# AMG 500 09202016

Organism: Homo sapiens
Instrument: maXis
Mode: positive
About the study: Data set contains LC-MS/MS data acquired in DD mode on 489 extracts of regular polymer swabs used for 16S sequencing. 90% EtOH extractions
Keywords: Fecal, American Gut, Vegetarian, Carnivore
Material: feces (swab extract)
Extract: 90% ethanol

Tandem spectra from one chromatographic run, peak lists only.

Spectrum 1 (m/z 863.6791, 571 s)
593.2703:2 533.2607:8 505.2390:2 460.2269:3 459.2224:4 433.2407:2 433.2062:2 417.1732:3 388.1699:3 312.2983:9 311.2953:77 284.2663:19 283.2623:78 271.2198:2 256.2355:22 255.2315:100 229.2140:3 228.2033:12 227.2002:96 133.0865:3

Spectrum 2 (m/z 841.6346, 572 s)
841.6365:100 838.6923:2 837.6807:2 737.0260:1 613.4330:1 585.3991:1 311.2919:1 285.2724:1 284.2674:1 283.2628:2 256.2334:2 255.2349:2

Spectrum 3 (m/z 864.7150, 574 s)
864.7133:100 862.7035:7 593.2750:17 592.2679:8 533.2579:17 519.2357:7 505.2248:12 461.2324:12 460.2254:20 459.2208:9 447.2155:7 446.2175:8 445.2027:13 432.1888:7 431.1820:15 311.2959:20 309.2772:16 284.2647:7 283.2640:12 256.2285:7 255.2322:36 227.2027:11

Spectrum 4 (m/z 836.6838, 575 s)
836.6823:82 834.6356:3 800.6803:3 621.3767:2 613.4199:4 585.4038:3 353.0668:2 333.2625:3 312.2956:30 311.2947:61 309.7959:2 309.2874:2 284.2676:10 283.2615:52 271.2155:3 256.2379:7 255.2318:66 228.2044:13 227.2008:100 85.1042:2

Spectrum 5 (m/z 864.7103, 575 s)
864.7159:100 862.7027:22 593.2754:23 593.2149:4 592.2692:9 577.2570:4 533.2562:30 505.2190:5 461.2334:10 460.2274:21 459.2193:7 447.2166:8 446.2082:7 445.1990:8 433.2404:7 432.2322:6 311.2940:8 310.2847:5 309.2823:20 283.2622:8 255.2307:34 227.2004:17

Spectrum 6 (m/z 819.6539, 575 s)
817.6080:2 816.5513:5 815.5381:3 476.4491:3 467.2266:4 315.2564:2 312.2969:25 311.2948:97 309.3073:2 284.2638:23 283.2632:98 282.9909:3 267.2800:2 255.2309:71 228.2032:7 227.2003:100 222.1400:2 177.1127:4 117.0934:4 101.0925:3 91.0594:3 89.0606:3

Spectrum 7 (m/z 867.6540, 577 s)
867.6542:61 864.7189:10 594.2822:24 593.2754:100 592.2673:42 534.2580:13 533.2555:79 519.2367:5 506.2242:6 505.2223:19 473.2311:6 462.2329:5 461.2305:22 460.2249:29 459.2171:16 447.2170:12 446.2101:12 445.2042:15 433.2393:8 432.1891:6 431.1889:14 417.1977:6

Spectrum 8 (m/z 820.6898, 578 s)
820.6882:100 818.6782:5 816.5883:1 775.6368:1 681.6171:1 567.3726:2 541.3563:1 523.5312:2 495.2408:1 312.2978:4 311.2924:10 309.2724:4 284.2657:6 283.2653:13 256.2385:4 255.2343:16 228.2013:2 227.2027:10 224.7619:2 199.1702:2 177.1154:1 133.0862:4

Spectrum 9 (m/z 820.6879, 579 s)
820.6889:100 818.6730:11 802.6480:2 776.6319:1 754.9469:2 541.3743:2 523.1866:2 475.4454:1 387.3193:2 337.3006:2 312.3023:3 311.2937:21 309.2814:4 283.2663:11 256.2376:4 255.2367:23 255.0827:1 228.2098:5 227.2033:7 121.0985:2 114.0656:3 83.0857:1

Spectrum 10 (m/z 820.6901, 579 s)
820.6885:100 818.6752:4 818.0751:2 817.5771:2 816.6185:2 809.3900:2 802.6281:1 569.3935:1 444.3860:1 397.2052:1 371.3174:1 312.2970:5 311.2983:8 309.2786:11 283.2632:13 283.2244:1 256.2327:6 255.2305:17 228.1958:2 227.1984:10 122.1024:2 109.1013:1

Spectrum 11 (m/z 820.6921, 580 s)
820.6861:100 818.7056:4 818.6462:6 817.5352:3 816.1129:3 814.9764:2 781.2061:2 761.5101:4 720.9565:3 613.5967:4 597.8911:3 510.3658:2 343.2825:6 312.3008:3 311.2936:27 310.2817:13 309.2798:38 265.2522:2 255.2313:44 228.2007:3 227.2030:13 109.1036:3

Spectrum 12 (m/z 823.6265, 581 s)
823.6276:100 821.6942:14 821.5187:1 820.6920:20 820.5535:3 820.0261:1 819.7147:1 819.6691:1 691.4664:1 541.3800:1 517.1053:1 377.2086:1 312.3009:1 311.2932:1 309.2834:1 284.2665:1 283.2643:2 256.2317:1 255.2353:3 227.2032:3 175.1294:1 87.0437:1

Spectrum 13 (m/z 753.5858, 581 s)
753.5845:100 752.0158:1 751.6218:1 751.4637:1 751.0789:1 750.6230:1 750.5379:1 750.1807:1 725.0976:1 723.4846:1 710.3858:1 497.3542:1 492.4922:1 311.2959:1 283.2561:1 255.2343:1 228.2023:1 227.2050:1 173.1166:1 161.1306:1 133.0845:1 101.0599:1

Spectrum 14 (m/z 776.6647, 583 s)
776.6675:100 774.5864:5 772.6807:3 759.6117:3 340.3029:1 338.3140:3 312.2986:9 311.2957:15 310.2818:3 309.2779:10 284.2369:6 283.2658:42 255.2337:20 228.1927:8 227.1881:5 219.1730:5 206.1126:5 133.0862:4

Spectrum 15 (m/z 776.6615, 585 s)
776.6561:100 774.6460:20 774.5779:5 773.5219:5 719.4862:4 603.4155:4 495.2939:4 492.5081:3 481.2529:4 413.7961:3 353.3058:5 313.1975:2 312.2820:5 311.2900:8 309.2885:7 284.2662:4 283.2673:9 256.2338:4 255.2312:14 227.1880:3 199.1677:3 181.9993:5

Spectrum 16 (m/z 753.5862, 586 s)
753.5872:100 751.6390:2 751.4888:2 750.6357:5 750.5316:1 749.6212:2 749.5206:1 746.2840:1 734.5543:2 715.3122:1 712.9117:1 712.3850:1 677.5696:1 498.3471:1 311.2924:2 309.2862:1 284.2688:1 283.2653:4 207.1615:2 134.0894:2 97.0600:1 83.0481:2

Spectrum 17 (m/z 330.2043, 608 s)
308.8996:22 289.1237:6 283.1806:9 278.2296:6 272.1492:6 271.1774:7 264.8766:6 231.1263:9 230.1389:16 218.9067:6 209.1823:7 208.1228:11 207.1214:100 186.8810:6 183.9002:7 181.1597:9 166.1053:10 165.1147:72 154.0833:6 148.0893:10 126.0729:7 124.0892:47

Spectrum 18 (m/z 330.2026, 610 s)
310.1670:12 309.8897:17 308.8951:31 305.8740:15 297.0813:16 290.8326:12 281.8565:14 242.9072:12 236.0232:12 235.8960:13 231.1192:13 222.8922:12 208.1267:29 207.1241:100 166.0964:15 165.1123:61 155.9806:17 148.1043:13 148.0845:27 143.0138:14 124.0851:82 109.1037:17

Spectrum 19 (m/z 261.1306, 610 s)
261.1302:100 255.8983:9 242.1160:13 238.8780:8 218.1498:11 213.8764:11 208.8803:13 177.9487:9 137.1078:10 135.8665:10 111.9623:10 75.0420:15

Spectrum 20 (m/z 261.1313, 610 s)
261.1328:100 259.1135:9 256.8824:4 254.9038:16 233.9084:7 226.8963:9 218.1805:12 214.8674:7 187.0946:7 161.0713:11 139.1074:9 133.9753:6 112.9693:9 109.0731:7 93.0722:13

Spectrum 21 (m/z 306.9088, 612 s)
305.1549:49 290.8765:20 283.8946:38 282.9065:18 273.8907:16 262.8812:18 262.0948:18 260.8885:100 258.8892:86 242.8709:21 228.8739:47 205.9118:19 202.9047:18 202.8770:25 200.8880:22 199.8827:23 199.1688:16 184.8689:21 171.8798:17 170.0897:21 169.8788:18 118.8745:19

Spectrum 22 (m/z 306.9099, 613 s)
289.8750:16 286.8835:18 284.8801:42 283.8806:17 281.9049:28 260.8844:100 258.8853:99 242.8727:20 240.8759:26 230.8744:24 228.8847:18 222.8866:18 218.8982:24 206.8811:22 198.8851:27 196.8911:17 186.8861:19 184.8903:33 169.8829:21 167.8852:22 116.8731:24 113.8688:19

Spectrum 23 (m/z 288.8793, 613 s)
286.8851:29 284.8854:47 283.8889:34 282.8817:32 281.8987:37 262.9034:19 244.8855:23 240.8932:23 226.8847:25 222.8963:35 222.8681:24 210.8770:20 208.8734:26 204.8754:18 203.8820:22 202.1050:40 191.8765:21 182.8915:22 167.8810:20 165.1132:100 124.0884:40 118.8703:22

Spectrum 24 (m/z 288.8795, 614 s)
286.8885:30 284.8818:61 283.8893:26 282.8828:100 264.8714:22 254.8860:23 244.8872:35 243.8932:17 238.9005:21 226.8956:32 225.0589:18 222.8804:22 215.8867:29 208.8771:34 204.8677:23 202.8926:18 200.8695:18 184.8872:16 180.8884:16 165.1127:34 124.0845:48 118.9656:21

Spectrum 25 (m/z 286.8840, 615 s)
285.2826:23 283.8896:33 282.8799:100 280.8850:57 279.9060:24 271.8872:24 264.8671:25 262.8882:37 254.8832:43 248.8918:26 244.9213:23 244.8732:26 236.8719:25 233.8973:21 228.8995:36 226.8941:99 224.8929:33 208.8836:46 204.8698:28 143.8263:22 134.9684:28 84.9545:24

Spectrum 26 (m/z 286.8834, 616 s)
285.2875:18 282.8780:30 262.8761:21 261.8919:30 261.2394:14 253.9074:18 242.9371:14 242.8788:17 230.8648:15 229.7760:19 226.8934:100 225.8973:17 224.9281:20 216.0525:15 215.8966:25 200.8734:14 189.8780:15 181.8982:15 158.8735:16 149.0220:16 115.9613:19 81.0686:16

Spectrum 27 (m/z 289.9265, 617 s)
284.8828:40 283.8958:23 282.8906:25 267.9112:23 266.9113:41 254.8881:25 237.9088:35 234.8376:18 229.1373:23 226.8921:100 211.9280:19 197.8907:21 196.8817:49 192.9093:44 186.9406:22 180.8856:24 162.8770:22 155.9823:18 151.1459:18 148.0863:23 84.9596:21 84.0425:19

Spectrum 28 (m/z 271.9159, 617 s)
266.9116:100 254.9314:18 250.9387:15 248.9054:24 242.9460:21 238.9132:21 231.1077:11 220.8992:10 212.9226:15 210.9225:33 209.8918:10 208.9263:11 197.8769:12 192.9148:47 187.0299:11 174.8986:69 156.8926:22 139.9869:11 128.8964:14 118.9671:10 112.8994:11 84.9575:68

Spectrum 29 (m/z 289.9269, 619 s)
283.8983:45 282.8858:34 274.8607:17 266.9149:22 259.0900:24 257.0883:20 249.8380:17 244.8963:19 243.0406:18 241.8806:29 227.8942:26 226.8967:100 208.8830:48 201.8611:21 197.8990:18 194.9129:21 192.9073:47 190.8776:19 189.8756:17 165.1200:19 134.9976:17 84.9594:17

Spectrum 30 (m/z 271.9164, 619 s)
267.9190:15 266.9101:100 265.9114:8 260.8488:7 256.9272:24 254.2433:8 249.9009:8 248.8970:57 240.9224:8 238.9211:13 228.9355:8 222.9169:8 220.9143:10 212.9325:8 210.9165:37 194.9470:9 192.9120:30 190.9086:9 174.9012:22 156.8898:17 112.9055:9 84.9584:39
